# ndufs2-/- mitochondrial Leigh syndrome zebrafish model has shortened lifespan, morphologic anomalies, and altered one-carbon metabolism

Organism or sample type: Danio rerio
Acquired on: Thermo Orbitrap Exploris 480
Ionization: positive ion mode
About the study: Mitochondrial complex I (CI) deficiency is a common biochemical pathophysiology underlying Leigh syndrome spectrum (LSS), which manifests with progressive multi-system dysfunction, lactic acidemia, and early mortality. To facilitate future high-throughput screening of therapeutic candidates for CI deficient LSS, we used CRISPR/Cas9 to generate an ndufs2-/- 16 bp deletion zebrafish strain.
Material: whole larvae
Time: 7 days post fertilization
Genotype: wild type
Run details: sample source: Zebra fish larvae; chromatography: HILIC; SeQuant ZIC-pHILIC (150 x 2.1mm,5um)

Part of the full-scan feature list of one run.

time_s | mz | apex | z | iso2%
409 | 182.082 | 1.2e7 | 1 | 1
409 | 162.111 | 2.7e6 | 1 | 24
409 | 162.115 | 2.4e6 | 1 | 27
410 | 146.118 | 9.7e7 | 1 | -
410 | 160.134 | 5.1e7 | 1 | -
410 | 161.137 | 4.6e6 | 1 | -
410 | 183.062 | 3.1e6 | 1 | -
410 | 165.055 | 2.0e6 | 1 | -
412 | 146.118 | 9.3e7 | 1 | -
412 | 198.088 | 8.0e6 | - | -
412 | 147.121 | 7.3e6 | 1 | -
413 | 182.082 | 1.2e7 | 1 | 1
419 | 216.081 | 2.9e6 | 1 | 5
420 | 192.123 | 2.1e6 | 1 | -
422 | 170.093 | 2.3e6 | 1 | -
423 | 104.071 | 2.5e6 | 1 | -
424 | 239.151 | 3.4e6 | 1 | -
426 | 276.145 | 4.7e7 | 1 | 1
427 | 254.089 | 2.4e7 | 1 | -
427 | 290.143 | 6.8e6 | 1 | 1
427 | 90.055 | 4.1e6 | 1 | -
429 | 289.140 | 5.1e7 | 1 | 1
429 | 118.086 | 3.9e6 | - | -
430 | 236.078 | 1.6e7 | 1 | 1
430 | 276.071 | 1.1e7 | 1 | 1
430 | 194.068 | 3.2e6 | 1 | -
430 | 210.063 | 2.7e6 | 1 | -
432 | 292.045 | 8.6e6 | 1 | 7
432 | 104.107 | 2.9e6 | - | -
433 | 132.077 | 4.4e6 | 1 | -
433 | 340.199 | 1.8e6 | 1 | -
433 | 166.054 | 1.8e6 | - | -
434 | 122.081 | 5.4e6 | - | -
434 | 118.086 | 4.7e6 | - | -
439 | 132.077 | 2.6e8 | 1 | -
439 | 245.114 | 2.2e8 | 1 | 1
439 | 246.117 | 2.5e7 | 1 | 1
439 | 263.147 | 9.4e6 | - | -
440 | 104.071 | 3.5e6 | - | -
442 | 132.077 | 6.4e8 | 1 | -
442 | 190.130 | 5.1e6 | - | -
443 | 122.081 | 3.7e8 | 1 | -
443 | 258.111 | 3.6e7 | - | -
444 | 132.077 | 1.1e9 | 1 | -
444 | 104.107 | 1.7e7 | - | -
444 | 154.059 | 4.6e6 | 1 | -
446 | 263.147 | 1.1e8 | 1 | 1
446 | 133.080 | 5.3e7 | 1 | -
446 | 156.077 | 1.5e7 | - | -
446 | 114.066 | 9.5e6 | 1 | -
446 | 525.286 | 7.6e6 | 1 | -
446 | 389.180 | 2.9e6 | 1 | -
446 | 170.033 | 2.2e6 | - | -
446 | 264.144 | 2.1e6 | 1 | -
447 | 122.081 | 5.6e8 | 1 | 1
447 | 264.150 | 8.7e6 | 1 | -
447 | 132.075 | 8.3e6 | - | -
447 | 120.066 | 5.4e6 | - | -
449 | 122.081 | 5.6e8 | 1 | 1
449 | 123.085 | 2.5e7 | 1 | -
449 | 104.071 | 2.0e7 | 1 | -
449 | 90.055 | 1.5e7 | 1 | -
449 | 133.074 | 1.2e7 | 1 | -
449 | 110.071 | 4.1e6 | - | -
449 | 259.114 | 3.4e6 | 1 | -
450 | 132.077 | 1.2e9 | 1 | -
450 | 122.081 | 5.5e8 | 1 | 1
450 | 104.107 | 4.4e7 | 1 | -
452 | 122.081 | 4.7e8 | 1 | -
452 | 156.077 | 1.5e8 | 1 | 1
452 | 120.066 | 9.7e6 | 1 | 3
452 | 367.067 | 2.1e6 | 1 | 38
453 | 156.077 | 1.8e8 | 1 | 1
453 | 90.055 | 1.9e7 | 1 | -
453 | 114.066 | 9.4e6 | - | -
453 | 110.071 | 9.0e6 | 1 | -
453 | 148.133 | 4.4e6 | - | -
453 | 205.071 | 3.3e6 | - | -
453 | 180.052 | 2.7e6 | 1 | -
453 | 178.059 | 2.2e6 | - | -
453 | 157.074 | 1.8e6 | - | -
454 | 132.077 | 5.1e8 | 1 | -
454 | 104.107 | 7.4e7 | - | -
454 | 126.022 | 2.7e7 | - | -
456 | 156.077 | 1.2e8 | 1 | 1
456 | 104.107 | 9.0e7 | - | -
457 | 104.107 | 1.2e8 | 1 | -
457 | 146.093 | 9.1e6 | 1 | -
457 | 147.077 | 3.2e6 | - | -
457 | 176.092 | 2.7e6 | 1 | -
457 | 290.135 | 1.8e6 | 1 | -
457 | 148.004 | 1.7e6 | - | -
457 | 274.093 | 1.7e6 | 1 | -
459 | 132.077 | 1.6e8 | 1 | -
459 | 104.107 | 1.1e8 | 1 | -
459 | 110.027 | 1.5e7 | 1 | 5
459 | 497.126 | 2.1e6 | - | -
459 | 622.141 | 2.0e6 | 1 | 21
460 | 126.022 | 1.8e8 | 1 | 5
460 | 251.037 | 2.8e7 | 1 | 9
460 | 130.050 | 1.0e7 | - | -
460 | 501.067 | 4.7e6 | - | -
460 | 127.026 | 4.3e6 | - | -
460 | 122.082 | 3.9e6 | - | -
460 | 626.081 | 3.1e6 | - | -
460 | 143.049 | 2.8e6 | - | -
460 | 376.052 | 2.2e6 | - | -
462 | 104.107 | 1.2e8 | 1 | -
462 | 148.133 | 5.5e6 | - | -
462 | 114.066 | 4.0e6 | - | -
463 | 126.022 | 1.1e8 | 1 | 7
463 | 84.045 | 5.7e6 | 1 | -
463 | 123.085 | 3.2e6 | - | -
463 | 522.121 | 2.3e6 | - | -
463 | 367.151 | 1.7e6 | 1 | -
464 | 147.077 | 2.1e8 | 1 | 1
464 | 132.077 | 9.9e7 | 1 | -
466 | 104.107 | 1.5e8 | - | -
466 | 84.045 | 1.2e7 | 1 | -
467 | 147.077 | 2.6e8 | 1 | 1
467 | 130.050 | 9.3e7 | 1 | 1
467 | 148.080 | 1.5e7 | 1 | -
467 | 131.053 | 5.2e6 | 1 | -
467 | 169.059 | 2.9e6 | 1 | -
467 | 101.071 | 2.7e6 | - | -
467 | 148.074 | 2.3e6 | 1 | -
469 | 664.117 | 5.3e7 | 1 | 4
469 | 177.124 | 8.9e6 | - | -
469 | 87.044 | 7.0e6 | - | -
469 | 176.103 | 5.5e6 | 1 | -
469 | 90.055 | 2.9e6 | - | -
469 | 686.099 | 2.4e6 | 1 | -
469 | 542.069 | 2.0e6 | 1 | -
470 | 86.060 | 1.3e7 | 1 | -
472 | 104.107 | 1.6e8 | 1 | -
472 | 104.071 | 7.4e7 | 1 | -
472 | 132.077 | 4.9e7 | 1 | -
472 | 133.061 | 1.6e7 | - | -
472 | 87.044 | 1.2e7 | 1 | -
472 | 116.107 | 1.9e6 | - | -
473 | 104.071 | 7.5e7 | 1 | -
473 | 86.060 | 1.1e7 | 1 | -
473 | 105.110 | 8.6e6 | 1 | -
474 | 104.107 | 1.7e8 | 1 | -
474 | 177.124 | 3.9e7 | 1 | 1
474 | 132.077 | 3.4e7 | - | -
476 | 148.133 | 8.0e6 | 1 | -
476 | 126.022 | 5.2e6 | - | -
477 | 104.107 | 1.5e8 | 1 | -
477 | 177.124 | 4.0e7 | 1 | 1
477 | 200.049 | 2.0e6 | - | -
479 | 132.077 | 3.0e7 | - | -
479 | 261.109 | 1.5e7 | 1 | 1
479 | 202.065 | 1.0e7 | 1 | 5
479 | 105.110 | 7.7e6 | 1 | -
480 | 156.077 | 2.8e7 | - | -
480 | 184.074 | 7.8e6 | - | -
480 | 346.048 | 5.0e6 | 1 | 5
481 | 122.081 | 3.7e7 | - | -
481 | 330.074 | 1.1e7 | 1 | 4
481 | 148.061 | 3.9e6 | - | -
483 | 104.107 | 1.2e8 | - | -
483 | 308.092 | 9.5e7 | 1 | 4
483 | 106.050 | 1.3e7 | 1 | -
483 | 348.071 | 2.6e6 | 1 | -
486 | 184.074 | 4.2e8 | 1 | -
486 | 104.107 | 9.4e7 | - | -
486 | 216.064 | 8.9e6 | 1 | -
486 | 198.088 | 3.8e6 | 1 | -
486 | 175.072 | 3.6e6 | 1 | -
486 | 513.140 | 2.5e6 | 1 | -
487 | 130.050 | 2.3e7 | 1 | -
489 | 148.062 | 4.3e6 | - | -
489 | 176.103 | 3.8e6 | 1 | -
489 | 242.127 | 1.8e6 | - | -
490 | 367.140 | 1.3e8 | 1 | 1
490 | 104.107 | 5.9e7 | - | -
490 | 185.077 | 2.3e7 | 1 | 1
490 | 84.044 | 1.0e7 | 1 | -
490 | 149.064 | 1.0e7 | 1 | -
490 | 206.056 | 7.1e6 | 1 | -
490 | 102.055 | 6.8e6 | 1 | -
490 | 148.133 | 5.4e6 | - | -
490 | 427.107 | 4.6e6 | 1 | 4
491 | 184.074 | 4.2e8 | 1 | 1
491 | 222.030 | 4.8e6 | 1 | 9
491 | 389.122 | 4.1e6 | 1 | -
491 | 162.076 | 1.8e6 | - | -
493 | 148.061 | 1.7e8 | 1 | 1
493 | 130.050 | 2.3e7 | 1 | -
494 | 104.107 | 5.2e7 | - | -
496 | 134.045 | 1.4e7 | - | -
496 | 162.076 | 5.2e6 | 1 | -
497 | 122.081 | 1.9e7 | - | -
497 | 262.051 | 9.1e6 | 1 | 4
499 | 134.045 | 1.9e7 | 1 | 1
499 | 489.116 | 1.7e7 | 1 | 2
499 | 199.044 | 2.5e6 | - | -
500 | 184.074 | 2.3e8 | - | -
501 | 104.107 | 2.5e7 | - | -
